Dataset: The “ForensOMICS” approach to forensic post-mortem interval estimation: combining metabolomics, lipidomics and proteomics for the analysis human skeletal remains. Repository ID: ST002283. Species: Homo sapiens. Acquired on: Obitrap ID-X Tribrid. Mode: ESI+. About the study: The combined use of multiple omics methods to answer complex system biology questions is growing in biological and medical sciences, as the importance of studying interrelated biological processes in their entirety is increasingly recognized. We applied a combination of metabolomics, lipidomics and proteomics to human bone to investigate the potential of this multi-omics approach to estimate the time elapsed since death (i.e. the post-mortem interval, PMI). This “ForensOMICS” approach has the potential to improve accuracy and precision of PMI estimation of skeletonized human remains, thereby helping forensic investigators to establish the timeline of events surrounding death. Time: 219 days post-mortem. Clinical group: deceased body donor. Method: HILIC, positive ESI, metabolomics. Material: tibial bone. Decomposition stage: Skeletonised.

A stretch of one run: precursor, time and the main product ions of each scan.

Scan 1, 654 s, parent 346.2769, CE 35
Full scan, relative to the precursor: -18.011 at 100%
75.0256:69 75.9094:26 89.1155:27 93.0362:100 117.0724:46 286.2188:52 304.2299:94

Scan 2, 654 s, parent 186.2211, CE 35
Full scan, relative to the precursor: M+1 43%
57.0696:100 71.0852:46 79.0809:43 88.9803:41 144.1429:52 186.2210:83

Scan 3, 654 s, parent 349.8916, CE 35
82.1103:18 90.9762:100 92.9923:25 151.0960:40 207.7563:22 236.1190:21 256.7117:24 261.0208:22 281.0305:22 324.8356:23

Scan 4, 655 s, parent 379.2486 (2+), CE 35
147.3368:54 147.3540:82 147.3630:100 147.3712:53 173.4605:83 256.1540:61 348.1436:57 417.7609:74 484.9171:68 604.8783:60

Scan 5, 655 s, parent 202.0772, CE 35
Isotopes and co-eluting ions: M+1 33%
70.9726:3 130.1300:3 202.0770:100

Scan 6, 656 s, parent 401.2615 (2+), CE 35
129.1961:15 133.0853:19 172.4753:14 173.4593:100 177.1112:14 186.9809:15 187.0331:13 216.9442:17 299.3038:16 425.6223:18

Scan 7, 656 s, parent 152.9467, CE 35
62.0357:94 65.0253:100 134.1085:89 141.8559:90

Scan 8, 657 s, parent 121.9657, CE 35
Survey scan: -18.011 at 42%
68.0753:61 72.9337:60 80.0492:64 94.0647:100

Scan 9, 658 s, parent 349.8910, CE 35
72.9847:28 77.9827:28 87.0692:23 89.0592:28 90.9763:100 112.1271:25 198.1069:25 222.2604:25

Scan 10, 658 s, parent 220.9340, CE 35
55.3391:14 65.8804:15 67.8236:14 90.9762:97 107.0342:15 158.2779:14 169.6335:15 173.4610:100 179.7106:15 212.2809:17

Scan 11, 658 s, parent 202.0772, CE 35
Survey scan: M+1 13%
68.0909:4 92.9441:3 130.1334:3 194.2080:4 202.0769:100

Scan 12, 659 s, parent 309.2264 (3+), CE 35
173.4548:43 173.4639:100 182.4870:23 194.8767:24 212.1435:24 239.8902:24 276.8361:25 383.5043:26 409.2297:28 421.7625:25

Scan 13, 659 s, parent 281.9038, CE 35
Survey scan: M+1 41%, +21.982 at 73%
71.9804:43 90.9762:100 122.0719:39 148.0231:45 163.0749:42 240.2454:36

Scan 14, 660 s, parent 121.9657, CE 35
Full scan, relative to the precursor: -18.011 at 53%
59.1510:74 59.8394:66 64.8196:64 75.6245:71 76.8142:73 77.1850:67 83.6453:81 93.0568:100 93.2470:73 101.3603:70

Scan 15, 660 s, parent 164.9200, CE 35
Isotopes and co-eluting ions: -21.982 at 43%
64.6195:96 92.7358:99 117.7267:98 118.7250:90 144.8089:100

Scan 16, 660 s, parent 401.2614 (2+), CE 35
89.0593:30 133.0856:23 173.4594:100 173.4668:25 220.5902:28 313.9828:25 357.0364:23 369.2108:23 446.4568:25 500.8292:27

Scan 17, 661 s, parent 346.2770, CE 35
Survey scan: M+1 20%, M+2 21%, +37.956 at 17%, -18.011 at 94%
71.0823:19 74.0649:19 75.0257:33 80.9472:18 93.0362:100 117.0726:37 126.8984:20 199.8364:17 286.2188:28 304.2287:36

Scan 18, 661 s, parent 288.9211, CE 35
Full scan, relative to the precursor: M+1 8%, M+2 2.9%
57.0696:33 90.9762:100 171.1374:24 220.9337:32

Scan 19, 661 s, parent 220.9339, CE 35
58.0649:21 73.0479:14 90.9762:100 113.0389:16 136.0692:15 156.9418:14 161.9551:15

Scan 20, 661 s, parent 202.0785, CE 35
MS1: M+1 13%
75.9858:4 83.0102:3 142.1378:3 202.0770:100

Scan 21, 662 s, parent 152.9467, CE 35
64.9574:81 67.6607:79 77.4528:82 78.9954:94 79.6569:94 108.0439:98 111.6179:100 122.7402:78 129.2407:97

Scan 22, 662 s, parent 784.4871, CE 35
89.0592:72 133.0854:77 157.1875:62 173.9967:65 177.1117:100 234.8916:67 251.0031:69 307.7292:76 388.1856:62 711.9872:70

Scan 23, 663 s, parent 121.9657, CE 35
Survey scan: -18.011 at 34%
53.1732:91 58.8479:87 60.8379:100 72.2086:71 77.7185:73 95.3764:74 102.8150:75 113.3150:72

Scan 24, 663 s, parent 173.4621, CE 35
59.9166:94 60.9623:98 65.0275:96 81.0451:89 105.1336:100

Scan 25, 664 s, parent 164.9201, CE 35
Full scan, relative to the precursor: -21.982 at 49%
62.9816:100 65.0283:83 80.9238:74 154.0723:91

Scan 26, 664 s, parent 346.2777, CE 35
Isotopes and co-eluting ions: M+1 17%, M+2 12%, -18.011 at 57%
75.0257:64 90.9765:25 93.0361:100 117.0727:43 160.1902:28 162.9203:26 196.8514:25 249.0747:26 286.2192:31 304.2295:87

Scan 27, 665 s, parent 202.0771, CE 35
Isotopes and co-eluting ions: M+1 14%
54.9489:4 72.9144:3 97.1089:4 160.1377:4 202.0769:100

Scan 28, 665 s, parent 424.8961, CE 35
90.9761:100 133.0853:64 162.9655:40 188.9638:42 217.1829:42 220.9342:79 239.1476:52 288.9205:73 327.7241:47 416.1049:45

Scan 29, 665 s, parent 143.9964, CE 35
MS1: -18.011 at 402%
50.7930:74 60.3728:68 74.0591:82 98.0962:100 127.0680:75

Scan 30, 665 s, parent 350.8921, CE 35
68.0478:74 75.0386:72 120.9945:100 196.8852:88 225.7807:86 300.9329:97

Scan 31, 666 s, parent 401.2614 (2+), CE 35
132.5431:15 133.0853:19 173.4630:100 239.6413:17 249.2984:16 264.5200:16 287.5942:15 339.5074:17 504.6348:16 597.3511:16

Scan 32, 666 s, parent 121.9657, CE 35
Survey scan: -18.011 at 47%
89.9522:91 93.0570:83 94.0647:100 105.9400:82 109.0306:84 117.0506:65

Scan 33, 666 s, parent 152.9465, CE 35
56.3668:87 60.3635:92 60.7952:99 64.1701:91 100.0025:100 122.1429:90 150.7227:98

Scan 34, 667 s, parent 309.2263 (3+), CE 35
168.2019:23 173.4575:100 173.4663:37 191.2684:24 257.8751:29 350.4471:24 357.6387:25 421.9970:29 595.9741:35 669.4453:31

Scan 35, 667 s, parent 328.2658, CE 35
75.0259:20 89.0593:32 90.9168:18 93.0360:29 98.9837:100 117.0724:23 222.1574:17 267.2104:20 270.8077:17 283.1740:30

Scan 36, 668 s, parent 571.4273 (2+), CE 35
133.0851:29 173.4559:58 173.4650:100 294.9876:29 297.1516:31 431.3807:32 444.4472:31 457.1596:31 581.9967:33 936.5358:30

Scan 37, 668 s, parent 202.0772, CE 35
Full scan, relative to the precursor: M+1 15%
104.9605:3 133.0962:4 170.0247:3 202.0770:100

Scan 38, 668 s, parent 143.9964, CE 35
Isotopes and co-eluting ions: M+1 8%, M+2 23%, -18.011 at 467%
63.1577:50 63.2841:53 64.4950:52 64.8628:53 84.9592:100 86.3372:51 90.1809:53 92.2009:59 98.0962:71 99.0070:51

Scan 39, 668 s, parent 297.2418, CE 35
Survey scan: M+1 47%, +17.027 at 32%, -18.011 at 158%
93.0694:100 96.9155:77 177.8296:72 255.8424:85 287.2705:66 290.8333:80

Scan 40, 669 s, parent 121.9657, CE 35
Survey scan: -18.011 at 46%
58.2213:86 67.7146:81 76.1611:95 92.0569:77 93.4035:77 94.8451:77 99.7159:84 113.1717:100

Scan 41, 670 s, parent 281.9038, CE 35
74.0855:93 81.0947:83 90.9764:100 94.9478:79 233.1175:89 250.9466:83 279.3389:98

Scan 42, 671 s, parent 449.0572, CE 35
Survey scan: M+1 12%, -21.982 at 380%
77.0853:12 84.9070:12 166.9622:100 180.9782:13 197.1539:12 203.8444:12 226.9831:17 260.2992:14 353.8564:12 357.1931:17

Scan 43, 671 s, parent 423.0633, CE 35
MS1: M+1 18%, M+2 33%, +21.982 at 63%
80.9475:35 89.0593:37 120.8896:18 146.0052:21 202.0055:19 240.8040:23 365.1052:100 394.1790:24

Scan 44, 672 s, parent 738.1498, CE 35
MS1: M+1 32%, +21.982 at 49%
173.9602:15 197.9601:16 215.9704:14 233.9813:25 275.9919:100 276.9997:23 294.0024:33 396.0342:34 438.0447:17 456.0554:98

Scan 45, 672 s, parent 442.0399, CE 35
117.0905:100 173.9602:50 175.1319:39 185.9603:31 215.9711:39 233.1736:40 233.9814:77 257.9810:41 275.9919:70 276.9996:27

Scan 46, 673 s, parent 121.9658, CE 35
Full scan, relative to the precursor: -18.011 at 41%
54.9880:73 72.9191:76 74.8946:84 94.0647:100

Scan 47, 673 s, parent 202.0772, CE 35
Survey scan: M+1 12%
62.3163:3 70.7282:3 85.0546:3 101.6889:3 103.4740:3 103.7563:4 127.5135:4 173.4561:9 173.4652:15 202.0770:100

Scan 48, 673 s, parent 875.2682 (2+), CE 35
173.4541:23 173.4634:100 272.0634:9 281.0696:26 362.0963:78 365.1050:10 533.1554:26 689.2165:11 1233.3557:13 1354.7882:12

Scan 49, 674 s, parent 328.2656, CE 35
75.0257:47 93.0363:52 98.9836:100 117.0726:29 133.0857:29 271.8869:21 285.2581:23 304.2299:28

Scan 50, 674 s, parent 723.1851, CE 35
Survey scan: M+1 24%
129.1572:67 195.9432:58 292.7209:50 324.9001:53 381.0752:100 441.0950:90

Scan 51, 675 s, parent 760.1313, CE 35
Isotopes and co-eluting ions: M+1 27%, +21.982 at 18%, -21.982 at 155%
195.9422:65 207.9418:8 225.9531:12 255.9632:18 297.9747:10 315.9846:12 357.9951:22 365.1050:17 478.0371:100 581.0752:12

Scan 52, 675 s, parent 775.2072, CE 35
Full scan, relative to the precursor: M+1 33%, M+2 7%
104.9917:2 203.0517:3 365.1047:100 387.0868:16 433.0924:2

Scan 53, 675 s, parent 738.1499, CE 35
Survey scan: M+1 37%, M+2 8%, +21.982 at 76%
173.9603:23 197.9601:18 215.9702:15 233.9815:19 275.9918:100 276.9993:31 294.0024:42 396.0350:29 438.0456:16 456.0556:94

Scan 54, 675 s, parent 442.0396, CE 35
117.0904:100 173.9607:31 175.1322:68 185.9605:23 215.9704:23 233.1743:26 233.9815:48 257.9806:25 275.9910:49 425.3092:24

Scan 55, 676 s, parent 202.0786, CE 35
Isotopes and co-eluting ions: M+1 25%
52.0226:3 119.9173:3 183.1871:3 184.9935:3 202.0769:100

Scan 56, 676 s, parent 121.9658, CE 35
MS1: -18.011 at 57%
93.0572:79 94.0647:100 105.0691:96

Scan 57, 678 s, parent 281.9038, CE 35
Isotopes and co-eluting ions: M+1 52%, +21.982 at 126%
65.0019:100 75.9842:69 121.0383:73 260.0458:67

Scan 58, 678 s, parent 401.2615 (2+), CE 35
89.0593:62 133.0856:63 138.7564:43 145.2336:40 173.4651:100 221.3643:46 222.1440:48 306.1033:53 381.2909:52 597.2994:59

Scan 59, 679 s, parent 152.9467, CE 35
64.8880:93 87.0758:89 126.0024:100

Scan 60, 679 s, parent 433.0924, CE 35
69.0307:27 87.8800:23 89.0593:53 216.0567:25 365.1049:100

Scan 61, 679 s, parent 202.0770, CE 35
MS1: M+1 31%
64.1487:3 66.4368:3 74.7557:3 85.0550:3 93.6127:3 93.6865:4 99.8048:3 164.2745:3 173.4595:14 202.0770:100

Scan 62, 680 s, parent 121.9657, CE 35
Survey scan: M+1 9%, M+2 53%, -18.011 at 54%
57.8478:86 58.2694:100 60.4840:87 118.5269:87

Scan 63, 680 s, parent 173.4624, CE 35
59.7592:27 67.4016:30 80.7393:28 81.7820:28 90.1790:27 99.4474:30 111.2193:26 114.6102:30 130.3197:28 173.4604:100

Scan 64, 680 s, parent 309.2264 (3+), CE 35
147.3403:50 147.3484:61 147.3571:100 147.3662:43 147.3752:43 173.4609:86 382.4848:46 423.8795:42 506.1895:41 577.0931:49

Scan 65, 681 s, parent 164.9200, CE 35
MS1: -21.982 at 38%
51.1493:85 53.0063:92 53.3554:78 56.5568:85 61.1303:80 74.8837:87 81.7250:100 86.9468:79 116.3845:82

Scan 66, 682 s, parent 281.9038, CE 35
67.7715:28 72.3039:32 84.5330:27 87.6107:30 90.9762:50 93.5714:29 126.8817:27 173.4581:100 205.3022:28 243.3191:27

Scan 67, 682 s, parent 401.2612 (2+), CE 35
89.0595:58 133.0854:69 147.3489:100 147.3585:74 147.3678:98 147.3771:72 173.4633:84 232.8605:54 599.7241:55 651.9064:70

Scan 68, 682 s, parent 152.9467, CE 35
61.9325:85 79.9370:100 90.0683:97 135.1699:99

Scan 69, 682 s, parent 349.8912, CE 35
61.0680:63 82.0332:77 131.9610:71 151.0959:100 157.2070:61 275.0573:67 282.9037:100

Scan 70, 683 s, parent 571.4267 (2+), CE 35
133.0852:64 147.3457:54 147.3559:59 147.3641:71 147.3735:54 173.4615:100 188.9658:44 226.0111:46 276.1540:44 301.1839:44

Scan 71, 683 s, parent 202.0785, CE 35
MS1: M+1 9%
107.0484:4 143.0292:3 148.8558:4 202.0771:100

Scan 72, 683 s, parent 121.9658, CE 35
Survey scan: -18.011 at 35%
57.9994:80 93.0567:100

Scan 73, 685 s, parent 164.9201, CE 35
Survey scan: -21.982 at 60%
59.0488:77 62.9814:79 107.9232:87 162.0025:80 164.9202:100

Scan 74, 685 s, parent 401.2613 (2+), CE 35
89.0592:47 133.0853:100 173.4568:78 173.4647:90 209.2417:45 221.6387:48 357.0631:56 443.9376:56 483.1357:48 723.4407:51

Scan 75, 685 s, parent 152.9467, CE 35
58.7020:76 62.4350:82 95.1010:79 108.0438:83 118.4147:90 119.6015:83 126.4046:82 131.8743:100 138.2533:81

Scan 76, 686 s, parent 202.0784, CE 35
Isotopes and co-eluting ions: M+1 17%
56.7475:3 59.7388:3 61.4862:3 69.1230:3 75.7990:3 76.5142:3 114.8851:3 173.4554:7 173.4644:13 202.0770:100

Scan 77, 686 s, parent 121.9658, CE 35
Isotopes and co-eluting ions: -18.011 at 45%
88.9275:87 93.0570:77 94.0648:100

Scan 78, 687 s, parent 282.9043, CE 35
82.9317:49 84.9625:39 86.9380:46 89.0594:100 121.0646:46 171.9209:40 185.1174:37 233.8109:43

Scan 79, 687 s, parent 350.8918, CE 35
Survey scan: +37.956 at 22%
89.0598:61 90.9763:100 102.0022:56 130.9006:55 270.8955:52 270.9123:59 290.3393:53

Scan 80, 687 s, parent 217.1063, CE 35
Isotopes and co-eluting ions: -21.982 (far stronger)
80.9474:100 98.9836:46 111.0435:45 155.0700:50 217.1044:54

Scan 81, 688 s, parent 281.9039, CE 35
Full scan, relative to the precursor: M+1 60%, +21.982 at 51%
76.9091:45 80.9974:53 90.9764:100 107.0819:45 133.1443:46 134.0961:57 253.1903:50

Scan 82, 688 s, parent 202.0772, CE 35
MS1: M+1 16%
54.9106:3 100.1035:3 180.8867:3 202.0771:100

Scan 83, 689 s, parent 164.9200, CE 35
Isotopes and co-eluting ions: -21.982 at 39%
50.1450:100 52.2797:97 98.2056:97 120.5478:100

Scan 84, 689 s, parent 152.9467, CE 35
51.9229:57 59.0054:61 108.0439:100 129.8847:65

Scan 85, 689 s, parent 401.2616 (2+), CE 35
89.0594:42 173.4556:44 173.4648:100 206.2802:31 289.2710:32 317.4357:31 358.2115:31 361.3629:32 600.1905:34 667.2397:33

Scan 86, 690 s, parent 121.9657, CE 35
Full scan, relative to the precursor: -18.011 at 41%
80.0492:71 94.0646:80 105.0695:100

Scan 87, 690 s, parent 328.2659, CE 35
64.0403:14 75.0258:36 85.8990:17 89.0593:18 93.0361:46 98.9838:100 145.0723:18 154.0146:15 283.1744:23 289.0376:15

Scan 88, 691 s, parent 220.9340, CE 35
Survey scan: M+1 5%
58.0649:15 65.0702:14 72.9076:17 90.9763:100 163.0368:15

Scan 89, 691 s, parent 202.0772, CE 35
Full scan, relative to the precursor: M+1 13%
54.6297:3 59.8106:3 84.3291:4 85.4855:3 95.7158:3 114.2211:3 119.3292:3 170.1624:4 173.4585:17 202.0771:100

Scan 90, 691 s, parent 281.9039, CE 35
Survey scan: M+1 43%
56.0488:47 90.9764:100 118.0020:41 121.8477:44 186.1958:41 270.9887:49

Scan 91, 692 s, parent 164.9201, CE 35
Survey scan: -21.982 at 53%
54.0232:92 54.9913:88 62.9815:100 64.9130:81 67.8881:75 105.0309:85 114.0119:96 153.1277:79

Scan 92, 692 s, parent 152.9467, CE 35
51.1248:44 85.5169:54 85.9797:46 93.4563:45 147.3409:72 147.3490:81 147.3588:100 147.3671:99

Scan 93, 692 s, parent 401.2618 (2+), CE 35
89.0592:31 173.4568:100 173.4661:45 173.4735:25 249.2910:26 266.1548:24 342.2092:26 569.2402:24 588.9010:25 676.6998:24

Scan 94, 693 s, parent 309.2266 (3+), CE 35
147.3400:47 147.3495:64 147.3584:100 147.3676:51 173.4583:70 173.4655:43 187.6622:43 264.1140:42 491.4801:42 681.1914:44

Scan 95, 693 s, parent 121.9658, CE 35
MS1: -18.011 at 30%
93.0568:100 94.0062:79 103.0632:85

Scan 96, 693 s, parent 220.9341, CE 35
58.0649:23 89.1134:15 90.9762:100

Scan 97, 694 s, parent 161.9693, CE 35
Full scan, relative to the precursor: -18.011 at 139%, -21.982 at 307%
65.0494:87 84.9745:96 85.0581:100 134.0726:94

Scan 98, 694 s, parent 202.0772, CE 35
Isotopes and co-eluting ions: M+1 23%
60.9067:3 62.0570:3 80.0970:3 153.8142:3 202.0771:100

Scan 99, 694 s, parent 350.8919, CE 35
62.0666:52 90.9763:100 125.9935:48 143.0144:56 151.0963:61

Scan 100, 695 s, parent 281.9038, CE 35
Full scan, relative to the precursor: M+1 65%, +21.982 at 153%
90.9762:100 101.0810:35 110.8614:33 253.0624:32

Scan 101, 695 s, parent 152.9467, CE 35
54.6614:77 62.2344:100 72.5470:82 74.1138:76 75.9898:86 86.4983:84 105.2632:73 111.7334:94 122.3811:91 143.4076:79

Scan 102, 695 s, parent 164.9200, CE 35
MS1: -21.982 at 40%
72.9465:83 81.0399:89 81.8713:100 142.0125:81

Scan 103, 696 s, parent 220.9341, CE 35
62.0927:13 69.9022:15 78.0098:13 84.0600:15 90.9762:100 115.9043:16 116.0510:16 117.0692:20 124.9036:13 218.0168:16

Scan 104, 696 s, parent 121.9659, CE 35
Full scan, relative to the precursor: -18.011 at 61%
68.0748:74 78.9348:67 91.9600:74 93.0573:80 94.0646:100 107.9403:77

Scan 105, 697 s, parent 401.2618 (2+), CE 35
89.0593:81 133.0856:63 173.4581:100 216.6963:63 244.0784:64 256.2662:68 287.7798:73 421.5930:64 597.8762:69 676.4161:69

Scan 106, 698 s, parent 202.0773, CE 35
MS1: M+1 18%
73.9503:3 88.9016:3 152.8846:3 167.9796:3 202.0771:100

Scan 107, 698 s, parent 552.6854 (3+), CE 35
147.3506:66 147.3583:100 147.3676:70 147.3765:81 173.4588:93 173.4666:57 787.2712:53 854.6792:56 934.2309:51 1425.0361:70

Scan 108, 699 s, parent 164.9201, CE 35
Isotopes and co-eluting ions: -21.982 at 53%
51.6709:92 91.7708:94 98.1705:92 101.6888:96 102.9476:100 136.5783:91

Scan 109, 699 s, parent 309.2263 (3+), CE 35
173.4610:100 180.8875:44 200.5582:43 209.9232:45 228.9142:40 246.7679:48 249.4112:45 257.8758:54 266.2931:46 307.3138:44

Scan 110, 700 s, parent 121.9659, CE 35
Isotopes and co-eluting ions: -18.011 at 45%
80.0492:100 81.9324:79 93.0571:80 104.9848:74 107.9805:68

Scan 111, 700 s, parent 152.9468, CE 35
119.1594:96 128.9123:100 132.8223:100

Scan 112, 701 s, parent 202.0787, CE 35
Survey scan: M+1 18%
84.9040:3 102.0842:3 157.1274:3 167.0605:3 194.8589:3 202.0770:100

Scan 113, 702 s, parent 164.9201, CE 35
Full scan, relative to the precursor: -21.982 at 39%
60.0920:60 65.0203:57 73.9569:62 125.1353:65 160.0843:70 164.9203:100

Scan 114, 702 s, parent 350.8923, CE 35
65.0621:42 90.9764:100 123.0439:46 123.8309:43 131.0780:42 173.9944:43 212.2333:46

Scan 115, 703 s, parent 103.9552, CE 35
58.0648:94 62.9287:100 87.0629:57

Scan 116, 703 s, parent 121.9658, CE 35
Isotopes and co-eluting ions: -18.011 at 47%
52.7692:85 71.5574:82 82.3833:75 93.0569:100 97.1916:76 105.8139:77 109.7365:79

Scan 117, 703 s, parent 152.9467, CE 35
53.9833:53 68.0319:72 108.0440:100 149.8242:58

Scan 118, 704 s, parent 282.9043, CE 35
59.9415:48 89.0593:100 133.0848:93 159.8250:53 168.0594:51
